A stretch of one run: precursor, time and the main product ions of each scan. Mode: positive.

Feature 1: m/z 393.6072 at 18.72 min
<masses>149.031 171.116 197.133 199.016 210.975 213.141 225.164 227.116 237.107 249.103 250.080 251.141 253.111 266.132 267.106 268.127 269.154 271.110 292.330 293.185 308.095 311.238 332.116 334.083 334.714 335.256 336.170 347.765 361.318 370.243 371.784 374.872 375.322 376.327 377.300 391.776</masses>
<heights>7 8 12 7 14 8 8 10 8 24 10 30 13 8 30 87 31 8 10 10 7 7 10 11 11 22 10 10 7 8 9 7 28 100 94 11</heights>

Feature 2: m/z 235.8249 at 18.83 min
<masses>117.112 118.093 131.080 133.176 134.053 135.123 135.991 138.997 147.084 151.160 157.125 158.092 159.106 161.081 167.144 175.161 176.136 177.118 185.083 188.051 189.099 189.919 191.154 193.049 202.082 203.078 204.048 207.082 212.772 217.074 217.940 219.057 220.046 223.897 225.053 233.836</masses>
<heights>18 15 27 6 7 9 6 10 17 8 44 7 65 25 8 54 36 15 30 8 54 9 100 15 8 52 18 7 6 37 21 11 9 7 8 13</heights>

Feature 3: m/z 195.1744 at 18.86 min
<masses>116.959 119.928 135.085 150.991 151.931 154.052 174.834 175.809 176.918 190.927</masses>
<heights>10 18 54 34 37 5 12 26 100 10</heights>

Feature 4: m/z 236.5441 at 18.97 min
<masses>108.130 118.056 119.085 131.116 133.114 135.159 137.084 139.000 144.087 147.106 148.039 151.109 157.135 158.052 159.137 160.131 161.150 162.068 165.151 175.115 176.053 177.052 179.203 185.108 186.162 189.052 189.200 190.112 191.120 192.053 194.918 203.085 207.080 212.891 216.928 217.162</masses>
<heights>8 51 9 30 9 8 6 12 7 42 7 20 22 7 100 10 13 9 16 63 50 6 13 23 6 58 6 20 64 6 8 55 29 9 45 13</heights>

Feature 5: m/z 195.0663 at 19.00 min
<masses>133.114 149.116 154.020 154.867 165.023 174.970 175.958 176.987 178.990</masses>
<heights>6 29 7 47 21 28 13 100 11</heights>

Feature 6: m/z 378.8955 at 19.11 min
<masses>115.084 117.118 123.116 142.027 145.126 155.029 157.144 159.115 171.130 177.227 185.151 187.038 197.129 199.128 208.178 213.105 223.010 225.194 227.157 231.897 245.264 251.144 252.092 253.230 254.100 267.161 269.241 289.989 293.163 295.193 296.142 309.224 334.052 361.746 363.659 369.178</masses>
<heights>22 16 19 18 13 16 29 100 28 19 15 23 18 19 14 21 28 14 16 19 20 36 27 98 13 44 15 12 54 79 11 30 13 13 12 12</heights>

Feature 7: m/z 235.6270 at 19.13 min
<masses>117.116 118.053 128.959 133.170 143.053 144.097 147.084 150.926 157.023 159.031 160.891 161.164 162.087 175.963 176.151 177.060 179.090 185.116 189.134 191.045 191.240 193.145 203.115 204.928 205.986 207.116 210.834 211.897 216.272 216.855 217.053 217.767 224.832 232.272</masses>
<heights>15 13 9 15 21 62 14 5 54 32 7 18 9 18 21 73 25 34 100 35 9 26 29 9 16 25 9 7 26 40 14 4 6 26</heights>

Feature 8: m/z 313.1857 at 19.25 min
<masses>108.926 111.083 123.154 124.022 138.147 139.147 145.053 172.178 187.022 191.240 197.146 201.084 204.960 206.997 213.116 213.748 215.209 219.160 222.093 229.147 246.052 247.178 252.053 253.022 256.971 257.194 269.053 275.180 289.710 293.137 296.178 296.799 308.928</masses>
<heights>22 17 78 21 29 40 18 33 28 21 34 66 100 22 15 35 21 27 50 18 13 13 46 11 51 78 24 23 20 23 42 12 16</heights>

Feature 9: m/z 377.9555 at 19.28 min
<masses>128.147 142.053 147.136 157.087 159.030 163.130 169.994 171.070 171.959 173.126 175.107 198.035 199.105 211.053 213.086 225.996 227.132 237.053 239.173 245.148 251.124 252.093 253.182 265.012 279.170 283.295 293.198 295.270 307.282 309.238 331.787 335.189 354.315 360.969 362.065 367.049</masses>
<heights>13 12 19 30 39 24 14 29 11 13 12 17 13 22 32 20 27 12 32 28 79 21 100 15 25 14 46 39 40 51 17 21 13 27 18 18</heights>

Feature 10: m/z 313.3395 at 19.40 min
<masses>101.053 109.131 111.129 123.136 141.178 145.178 151.058 152.990 157.147 175.990 210.990 215.772 219.091 219.260 228.178 238.806 245.147 253.116 257.201 267.084 276.148 285.240 285.991 291.084 291.803 293.771 294.928 295.213 296.343 296.868 297.182</masses>
<heights>19 77 76 68 52 18 49 35 30 17 18 34 31 44 26 32 26 32 81 39 57 48 56 20 25 17 53 19 100 20 18</heights>

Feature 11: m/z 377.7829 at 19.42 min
<masses>121.020 143.121 145.086 157.052 159.084 171.079 172.085 173.021 176.990 185.159 193.201 195.194 197.186 199.052 209.174 210.116 213.117 223.129 226.116 239.116 251.117 252.217 253.167 269.210 271.121 282.269 287.147 291.178 294.155 295.253 307.236 309.262 323.251 354.749 358.163 361.370</masses>
<heights>20 15 23 29 87 59 23 14 18 33 23 15 54 17 36 14 23 16 20 18 85 42 100 21 18 21 19 15 35 17 17 32 20 17 19 17</heights>

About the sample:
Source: Fungi
Instrument: amaZon X
Preparation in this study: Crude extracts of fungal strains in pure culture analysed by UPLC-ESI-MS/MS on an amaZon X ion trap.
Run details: setting: root endosphere isolate; material: crude extract of pure fungal culture; method: UPLC-ESI-MS/MS, amaZon X
Study: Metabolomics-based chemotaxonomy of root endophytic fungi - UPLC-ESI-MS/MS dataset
